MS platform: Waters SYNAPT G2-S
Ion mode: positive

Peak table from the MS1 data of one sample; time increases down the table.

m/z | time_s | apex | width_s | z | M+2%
429.172 | 148 | 9.4e2 | 37 | - | -
261.074 | 151 | 1.8e3 | 37 | - | -
179.107 | 151 | 1.7e3 | 29 | - | -
203.069 | 151 | 1.4e3 | 40 | - | -
478.134 | 151 | 1.4e3 | 24 | - | -
303.083 | 151 | 1.3e3 | 25 | - | -
260.128 | 151 | 1.2e3 | 34 | - | -
177.091 | 151 | 1.2e3 | 57 | - | -
217.085 | 151 | 1.1e3 | 32 | - | -
175.112 | 151 | 9.3e2 | 49 | - | -
121.101 | 151 | 9.2e2 | 57 | - | -
229.085 | 151 | 9.0e2 | 82 | - | -
361.089 | 151 | 9.0e2 | 20 | - | -
479.116 | 151 | 7.3e2 | 20 | - | -
403.097 | 156 | 1.7e3 | 37 | - | -
291.121 | 156 | 1.2e3 | 44 | - | -
273.074 | 156 | 9.8e2 | 21 | - | -
477.136 | 156 | 9.1e2 | 17 | - | -
173.096 | 156 | 7.1e2 | 40 | - | -
355.100 | 159 | 2.0e3 | 17 | - | -
365.084 | 159 | 1.5e3 | 21 | - | -
419.094 | 159 | 1.5e3 | 61 | - | -
231.101 | 159 | 1.4e3 | 29 | - | -
433.110 | 159 | 1.4e3 | 50 | - | -
259.097 | 159 | 1.2e3 | 44 | - | -
358.127 | 159 | 1.1e3 | 33 | - | -
453.173 | 159 | 9.2e2 | 45 | - | -
237.110 | 159 | 8.1e2 | 57 | - | -
157.085 | 164 | 1.3e3 | 17 | - | -
205.049 | 164 | 1.1e3 | 37 | - | -
133.102 | 168 | 1.9e3 | 33 | - | -
279.091 | 168 | 1.7e3 | 37 | - | -
193.122 | 168 | 1.2e3 | 89 | - | -
205.121 | 168 | 7.1e2 | 24 | - | -
151.112 | 168 | 6.8e2 | 78 | - | -
191.107 | 173 | 1.8e3 | 45 | - | -
131.086 | 173 | 1.7e3 | 40 | - | -
255.121 | 173 | 1.5e3 | 25 | - | -
128.062 | 173 | 1.4e3 | 49 | - | -
141.069 | 173 | 1.3e3 | 57 | - | -
157.101 | 173 | 1.3e3 | 17 | - | -
143.086 | 173 | 1.2e3 | 62 | - | -
109.102 | 173 | 5.8e2 | 78 | - | -
384.135 | 176 | 1.7e3 | 37 | - | -
417.115 | 176 | 9.0e2 | 37 | - | -
367.171 | 176 | 8.9e2 | 28 | - | -
259.058 | 176 | 6.4e2 | 45 | - | -
194.118 | 180 | 1.5e3 | 37 | - | -
175.148 | 180 | 1.3e3 | 28 | - | -
175.075 | 180 | 1.1e3 | 42 | - | -
451.157 | 180 | 1.1e3 | 37 | - | -
449.139 | 180 | 5.7e2 | 44 | - | -
359.130 | 184 | 1.6e3 | 15 | - | -
227.125 | 184 | 1.4e3 | 21 | - | -
405.115 | 184 | 1.3e3 | 73 | - | -
221.116 | 184 | 1.0e3 | 73 | - | -
235.132 | 184 | 9.4e2 | 32 | - | -
125.096 | 184 | 8.0e2 | 20 | - | -
183.065 | 184 | 7.2e2 | 37 | - | -
307.150 | 184 | 4.7e2 | 28 | - | -
123.081 | 188 | 1.8e3 | 28 | - | -
469.166 | 188 | 1.8e3 | 24 | - | -
467.151 | 188 | 1.5e3 | 20 | - | -
301.074 | 188 | 9.4e2 | 57 | - | -
245.079 | 188 | 7.9e2 | 81 | - | -
241.084 | 188 | 7.2e2 | 32 | - | -
172.976 | 193 | 1.9e3 | 20 | - | -
273.091 | 193 | 5.0e2 | 32 | - | -
110.009 | 193 | 4.1e2 | 40 | - | -
195.100 | 196 | 1.5e3 | 20 | - | -
313.114 | 196 | 1.1e3 | 20 | - | -
243.120 | 196 | 7.1e2 | 37 | - | -
153.068 | 196 | 5.1e2 | 127 | - | -
146.061 | 201 | 1.9e3 | 15 | - | -
273.166 | 201 | 1.8e3 | 20 | - | -
303.078 | 201 | 1.3e3 | 28 | - | -
195.065 | 201 | 1.1e3 | 28 | - | -
173.133 | 201 | 9.4e2 | 20 | - | -
253.142 | 201 | 7.6e2 | 62 | - | -
289.104 | 201 | 6.4e2 | 45 | - | -
201.956 | 201 | 5.3e2 | 48 | - | -
229.141 | 204 | 1.8e3 | 20 | - | -
277.104 | 204 | 1.5e3 | 20 | - | -
244.097 | 204 | 1.0e3 | 41 | - | -
207.111 | 204 | 4.3e2 | 25 | - | -
117.959 | 204 | 3.3e2 | 48 | - | -
203.108 | 208 | 1.8e3 | 15 | - | -
136.931 | 208 | 9.5e2 | 121 | - | -
279.158 | 208 | 7.2e2 | 65 | - | -
209.928 | 208 | 4.2e2 | 53 | - | -
199.111 | 208 | 3.4e2 | 33 | - | -
243.102 | 208 | 3.4e2 | 32 | - | -
269.136 | 213 | 1.8e3 | 16 | - | -
243.062 | 213 | 1.7e3 | 20 | - | -
223.062 | 213 | 1.7e3 | 32 | - | -
277.141 | 213 | 6.6e2 | 60 | - | -
180.067 | 213 | 4.8e2 | 36 | - | -
204.103 | 213 | 3.7e2 | 28 | - | -
447.196 | 216 | 1.8e3 | 28 | - | -
225.123 | 216 | 9.8e2 | 32 | - | -
217.103 | 216 | 4.6e2 | 28 | - | -
271.096 | 216 | 4.4e2 | 93 | - | -
136.076 | 216 | 3.2e2 | 25 | - | -
261.112 | 221 | 1.7e3 | 13 | - | -
365.121 | 221 | 1.1e3 | 25 | - | -
341.157 | 221 | 5.8e2 | 56 | - | -
119.049 | 224 | 1.9e3 | 16 | - | -
175.076 | 224 | 1.4e3 | 16 | - | -
461.104 | 224 | 1.1e3 | 41 | - | -
417.115 | 224 | 8.5e2 | 23 | - | -
163.112 | 224 | 7.3e2 | 97 | - | -
136.049 | 224 | 7.1e2 | 40 | - | -
361.129 | 224 | 3.5e2 | 23 | - | -
145.930 | 224 | 3.3e2 | 140 | - | -
203.069 | 229 | 1.2e3 | 15 | - | -
401.141 | 229 | 8.7e2 | 20 | - | -
193.050 | 229 | 5.6e2 | 25 | - | -
281.103 | 229 | 3.9e2 | 36 | - | -
317.121 | 229 | 3.7e2 | 23 | - | -
221.153 | 229 | 3.5e2 | 81 | - | -
269.136 | 233 | 1.8e3 | 23 | - | -
497.125 | 233 | 1.7e3 | 23 | - | -
355.173 | 233 | 1.4e3 | 20 | - | -
211.131 | 233 | 8.8e2 | 15 | - | -
335.148 | 233 | 8.0e2 | 20 | - | -
259.095 | 233 | 7.3e2 | 12 | - | -
177.127 | 233 | 4.6e2 | 40 | - | -
144.081 | 233 | 4.0e2 | 33 | - | -
250.112 | 233 | 3.8e2 | 25 | - | -
206.082 | 236 | 1.9e3 | 28 | - | -
189.091 | 236 | 1.9e3 | 36 | - | -
421.110 | 236 | 1.3e3 | 15 | - | -
193.121 | 236 | 1.3e3 | 23 | - | -
295.116 | 236 | 9.1e2 | 16 | - | -
263.088 | 236 | 7.0e2 | 28 | - | -
408.133 | 236 | 6.3e2 | 48 | - | -
410.143 | 236 | 5.8e2 | 25 | - | -
109.065 | 236 | 5.2e2 | 48 | - | -
411.161 | 236 | 5.1e2 | 48 | - | -
325.058 | 236 | 3.3e2 | 41 | - | -
273.075 | 241 | 1.6e3 | 15 | - | -
445.110 | 241 | 1.3e3 | 20 | - | -
214.918 | 241 | 6.7e2 | 32 | - | -
215.126 | 241 | 6.6e2 | 41 | - | -
303.085 | 241 | 4.8e2 | 45 | - | -
465.134 | 241 | 4.7e2 | 36 | - | -
215.071 | 241 | 4.0e2 | 20 | - | -
193.917 | 241 | 3.7e2 | 119 | - | -
218.083 | 241 | 2.6e2 | 48 | - | -
247.892 | 241 | 2.4e2 | 36 | - | -
125.987 | 244 | 1.4e3 | 283 | - | -
101.940 | 244 | 3.9e2 | 133 | - | -
319.113 | 244 | 2.5e2 | 28 | - | -
184.886 | 249 | 4.7e2 | 72 | - | -
331.116 | 249 | 3.0e2 | 32 | - | -
140.068 | 252 | 1.8e3 | 283 | - | -
135.081 | 252 | 1.3e3 | 45 | - | -
287.088 | 252 | 1.1e3 | 25 | - | -
182.058 | 252 | 1.1e3 | 28 | - | -
326.196 | 252 | 1.1e3 | 25 | - | -
523.252 | 252 | 8.3e2 | 32 | - | -
195.101 | 252 | 8.1e2 | 16 | - | -
223.132 | 252 | 7.5e2 | 60 | - | -
153.056 | 252 | 7.0e2 | 56 | - | -
171.100 | 252 | 5.3e2 | 53 | - | -
159.081 | 252 | 4.9e2 | 48 | - | -
215.107 | 252 | 3.7e2 | 28 | - | -
309.078 | 252 | 3.5e2 | 64 | - | -
431.133 | 257 | 1.3e3 | 36 | - | -
451.192 | 257 | 7.5e2 | 23 | - | -
217.122 | 257 | 4.5e2 | 36 | - | -
167.107 | 261 | 1.7e3 | 15 | - | -
149.096 | 261 | 1.4e3 | 23 | - | -
221.116 | 261 | 1.3e3 | 33 | - | -
124.956 | 261 | 4.2e2 | 71 | - | -
268.099 | 261 | 3.0e2 | 61 | - | -
413.142 | 264 | 1.5e3 | 20 | - | -
118.066 | 264 | 1.3e3 | 20 | - | -
159.117 | 264 | 1.2e3 | 36 | - | -
197.132 | 264 | 1.1e3 | 36 | - | -
128.062 | 264 | 1.1e3 | 15 | - | -
237.110 | 264 | 1.0e3 | 16 | - | -
211.148 | 264 | 8.0e2 | 36 | - | -
157.102 | 264 | 7.9e2 | 36 | - | -
183.117 | 264 | 7.9e2 | 44 | - | -
301.071 | 264 | 6.4e2 | 84 | - | -
155.086 | 264 | 5.8e2 | 36 | - | -
161.132 | 264 | 5.0e2 | 43 | - | -
171.117 | 264 | 4.4e2 | 41 | - | -
142.077 | 264 | 4.2e2 | 28 | - | -
167.085 | 264 | 2.9e2 | 20 | - | -
152.062 | 264 | 2.3e2 | 32 | - | -
193.122 | 269 | 2.0e3 | 20 | - | -
209.115 | 269 | 1.7e3 | 16 | - | -
247.132 | 269 | 1.5e3 | 28 | - | -
331.102 | 269 | 1.4e3 | 28 | - | -
172.976 | 269 | 1.3e3 | 40 | - | -
455.188 | 269 | 1.3e3 | 20 | - | -
301.161 | 269 | 1.2e3 | 25 | - | -
317.100 | 269 | 5.1e2 | 64 | - | -
301.107 | 269 | 4.0e2 | 33 | - | -
263.124 | 269 | 2.4e2 | 35 | - | -
195.138 | 272 | 1.9e3 | 12 | - | -
199.020 | 272 | 1.5e3 | 16 | - | -
147.117 | 272 | 1.3e3 | 20 | - | -
177.127 | 272 | 1.2e3 | 23 | - | -
275.125 | 272 | 1.2e3 | 32 | - | -
435.125 | 272 | 8.1e2 | 28 | - | -
163.039 | 272 | 7.5e2 | 20 | - | -
297.186 | 272 | 5.4e2 | 41 | - | -
370.105 | 272 | 3.7e2 | 25 | - | -
126.972 | 277 | 1.3e3 | 234 | - | -
191.070 | 277 | 9.6e2 | 16 | - | -
282.223 | 277 | 3.8e2 | 20 | - | -
286.919 | 277 | 2.9e2 | 32 | - | -
286.188 | 281 | 2.0e3 | 28 | - | -
450.173 | 281 | 1.2e3 | 20 | - | -
235.132 | 281 | 1.2e3 | 25 | - | -
239.141 | 281 | 1.2e3 | 23 | - | -
144.992 | 281 | 1.0e3 | 101 | - | -
229.123 | 281 | 7.9e2 | 36 | - | -
297.165 | 281 | 5.5e2 | 25 | - | -
148.114 | 281 | 5.3e2 | 23 | - | -
179.065 | 281 | 5.0e2 | 108 | - | -
129.069 | 281 | 3.4e2 | 28 | - | -
116.951 | 281 | 2.5e2 | 64 | - | -
194.929 | 281 | 2.2e2 | 51 | - | -
253.195 | 285 | 1.8e3 | 28 | - | -
364.060 | 285 | 9.4e2 | 20 | - | -
291.120 | 285 | 8.8e2 | 51 | - | -
169.102 | 285 | 4.6e2 | 36 | - | -
147.044 | 285 | 2.8e2 | 28 | - | -
325.057 | 285 | 2.5e2 | 36 | - | -
186.956 | 285 | 1.7e2 | 31 | - | -
191.940 | 289 | 8.9e2 | 16 | - | -
229.086 | 292 | 1.4e3 | 20 | - | -
191.143 | 292 | 1.2e3 | 15 | - | -
356.241 | 292 | 1.1e3 | 15 | - | -
209.939 | 292 | 7.5e2 | 99 | - | -
405.115 | 292 | 7.2e2 | 33 | - | -
167.917 | 292 | 6.8e2 | 177 | - | -
320.185 | 292 | 4.6e2 | 20 | - | -
237.933 | 292 | 4.3e2 | 84 | - | -
138.990 | 292 | 4.2e2 | 56 | - | -
261.129 | 292 | 4.2e2 | 51 | - | -
220.111 | 292 | 3.4e2 | 72 | - | -
317.119 | 292 | 3.1e2 | 24 | - | -
112.967 | 292 | 2.3e2 | 31 | - | -
151.923 | 297 | 1.3e3 | 157 | - | -
486.232 | 297 | 9.2e2 | 44 | - | -
373.143 | 297 | 8.7e2 | 13 | - | -
409.183 | 297 | 8.6e2 | 23 | - | -
199.180 | 297 | 3.4e2 | 67 | - | -
188.939 | 297 | 2.6e2 | 44 | - | -
445.114 | 297 | 2.4e2 | 33 | - | -
332.094 | 297 | 2.1e2 | 61 | - | -
457.203 | 300 | 2.1e3 | 31 | - | -
180.102 | 300 | 1.4e3 | 24 | - | -
281.172 | 300 | 9.3e2 | 31 | - | -
250.900 | 300 | 6.3e2 | 129 | - | -
237.935 | 300 | 5.7e2 | 61 | - | -
273.113 | 300 | 2.3e2 | 39 | - | -
140.994 | 300 | 2.3e2 | 31 | - | -
385.146 | 305 | 2.1e3 | 20 | - | -
283.084 | 305 | 1.5e3 | 21 | - | -
289.101 | 305 | 1.5e3 | 28 | - | -
305.185 | 305 | 1.2e3 | 31 | - | -
117.935 | 305 | 1.0e3 | 117 | - | -
149.096 | 305 | 9.1e2 | 24 | - | -
142.967 | 305 | 7.3e2 | 205 | - | -
209.928 | 305 | 6.2e2 | 76 | - | -
179.917 | 305 | 5.2e2 | 137 | - | -
192.921 | 305 | 3.6e2 | 39 | - | -
203.071 | 305 | 3.6e2 | 41 | - | -
268.910 | 308 | 1.9e3 | 84 | - | -
218.928 | 308 | 1.2e3 | 87 | - | -
158.961 | 308 | 9.6e2 | 197 | - | -
208.944 | 308 | 9.0e2 | 76 | - | -
196.912 | 308 | 4.7e2 | 132 | - | -
247.892 | 308 | 4.3e2 | 36 | - | -
110.009 | 308 | 4.2e2 | 120 | - | -
309.937 | 308 | 3.7e2 | 115 | - | -
279.865 | 308 | 2.9e2 | 48 | - | -
213.922 | 308 | 2.5e2 | 67 | - | -
271.098 | 308 | 2.2e2 | 28 | - | -
467.187 | 313 | 9.8e2 | 20 | - | -
112.956 | 313 | 9.6e2 | 192 | - | -
453.172 | 313 | 4.8e2 | 76 | - | -
223.092 | 313 | 3.9e2 | 35 | - | -
201.887 | 313 | 2.8e2 | 71 | - | -
236.938 | 317 | 1.3e3 | 157 | - | -
245.894 | 317 | 8.3e2 | 76 | - | -
233.081 | 317 | 8.3e2 | 52 | - | -
170.097 | 317 | 7.7e2 | 43 | - | -
207.109 | 317 | 5.7e2 | 44 | - | -
201.956 | 317 | 4.8e2 | 43 | - | -
345.178 | 317 | 3.9e2 | 36 | - | -
262.858 | 317 | 3.6e2 | 48 | - | -
263.089 | 317 | 2.4e2 | 28 | - | -
385.839 | 317 | 2.3e2 | 36 | - | -
190.933 | 320 | 1.9e3 | 164 | - | -
318.227 | 320 | 1.0e3 | 23 | - | -
192.948 | 320 | 5.6e2 | 157 | - | -
305.145 | 320 | 4.6e2 | 23 | - | -
214.918 | 320 | 4.5e2 | 71 | - | -
269.911 | 320 | 3.7e2 | 56 | - | -
175.148 | 320 | 2.6e2 | 39 | - | -
357.845 | 320 | 2.0e2 | 33 | - | -
223.095 | 325 | 2.1e3 | 28 | - | -
125.096 | 325 | 1.1e3 | 16 | - | -
159.957 | 325 | 1.1e3 | 76 | - | -
130.967 | 325 | 9.0e2 | 96 | - | -
149.023 | 325 | 8.5e2 | 13 | - | -
384.146 | 325 | 8.1e2 | 16 | - | -
247.107 | 325 | 2.2e2 | 28 | - | -
102.954 | 325 | 1.9e2 | 28 | - | -
299.128 | 328 | 2.0e3 | 28 | 1 | -
223.907 | 328 | 1.0e3 | 124 | - | -
131.951 | 328 | 5.3e2 | 165 | - | -
286.920 | 328 | 3.7e2 | 56 | - | -
197.909 | 328 | 3.6e2 | 52 | - | -
357.840 | 328 | 3.3e2 | 64 | - | -
141.959 | 333 | 1.3e3 | 64 | - | -
105.070 | 333 | 1.2e3 | 16 | - | -
114.972 | 333 | 6.1e2 | 189 | - | -
425.141 | 336 | 1.6e3 | 33 | - | -
473.197 | 336 | 1.2e3 | 13 | - | -
405.114 | 336 | 7.9e2 | 33 | - | -
316.211 | 336 | 5.7e2 | 23 | - | -
331.205 | 336 | 3.5e2 | 16 | - | -
407.131 | 341 | 1.3e3 | 25 | - | -
461.142 | 341 | 6.0e2 | 28 | - | -
229.085 | 341 | 5.0e2 | 25 | - | -
103.956 | 341 | 4.1e2 | 52 | - | -
346.258 | 341 | 3.9e2 | 25 | - | -
345.188 | 345 | 1.1e3 | 20 | - | -
195.137 | 345 | 7.5e2 | 16 | - | -
125.097 | 348 | 1.4e3 | 20 | - | -
156.042 | 348 | 4.6e2 | 165 | - | -
165.055 | 353 | 1.9e3 | 17 | - | -
486.232 | 353 | 1.3e3 | 36 | - | -
360.183 | 353 | 9.6e2 | 49 | - | -
179.067 | 353 | 8.9e2 | 32 | - | -
236.167 | 353 | 8.0e2 | 36 | - | -
219.100 | 353 | 4.8e2 | 28 | - | -
203.070 | 356 | 1.8e3 | 50 | - | -
203.107 | 356 | 1.5e3 | 32 | - | -
181.102 | 356 | 1.1e3 | 49 | - | -
235.132 | 361 | 2.0e3 | 45 | - | -
217.122 | 361 | 1.9e3 | 41 | - | -
411.199 | 361 | 1.7e3 | 20 | - | -
467.188 | 361 | 1.5e3 | 71 | - | -
137.060 | 361 | 1.3e3 | 25 | - | -
423.163 | 361 | 1.2e3 | 25 | - | -
261.111 | 361 | 1.0e3 | 33 | - | -
187.074 | 361 | 8.2e2 | 20 | - | -
488.245 | 361 | 7.3e2 | 17 | - | -
337.162 | 361 | 6.1e2 | 28 | - | -
201.128 | 365 | 2.1e3 | 57 | - | -
427.156 | 365 | 1.6e3 | 41 | - | -
185.115 | 365 | 1.1e3 | 36 | - | -
175.075 | 365 | 7.7e2 | 17 | - | -
369.151 | 365 | 7.3e2 | 28 | - | -
447.162 | 365 | 6.9e2 | 25 | - | -
207.137 | 365 | 5.2e2 | 45 | - | -
282.221 | 365 | 5.1e2 | 45 | - | -
121.065 | 369 | 2.0e3 | 15 | - | -
275.125 | 369 | 1.7e3 | 20 | - | -
205.086 | 369 | 8.3e2 | 33 | - | -
275.091 | 369 | 5.1e2 | 32 | - | -
297.167 | 373 | 2.1e3 | 49 | - | -
118.066 | 373 | 1.9e3 | 69 | - | -
171.080 | 373 | 1.5e3 | 17 | - | -
471.218 | 373 | 1.4e3 | 37 | - | -
311.144 | 373 | 1.3e3 | 61 | - | -
235.095 | 373 | 1.2e3 | 24 | - | -
263.126 | 377 | 2.1e3 | 32 | - | -
261.148 | 377 | 1.9e3 | 41 | - | -
449.177 | 377 | 1.7e3 | 37 | - | -
139.112 | 377 | 1.7e3 | 45 | - | -
283.206 | 377 | 1.6e3 | 25 | - | -
383.130 | 377 | 1.2e3 | 34 | - | -
499.216 | 377 | 1.1e3 | 42 | - | -
429.172 | 377 | 1.1e3 | 32 | - | -
267.174 | 377 | 8.3e2 | 29 | - | -
165.070 | 381 | 1.7e3 | 61 | - | -
173.133 | 381 | 1.4e3 | 71 | - | -
243.174 | 381 | 1.1e3 | 16 | - | -
259.095 | 381 | 9.9e2 | 24 | - | -
105.070 | 385 | 2.0e3 | 61 | - | -
211.148 | 385 | 1.8e3 | 29 | - | -
289.216 | 385 | 1.6e3 | 29 | - | -
493.164 | 385 | 1.5e3 | 29 | - | -
147.044 | 385 | 1.5e3 | 37 | - | -
137.097 | 385 | 1.5e3 | 17 | - | -
225.163 | 385 | 1.5e3 | 24 | - | -
501.228 | 385 | 1.1e3 | 37 | - | -
249.184 | 385 | 8.8e2 | 52 | - | -
227.179 | 385 | 8.7e2 | 50 | - | -
195.118 | 385 | 6.7e2 | 42 | - | -
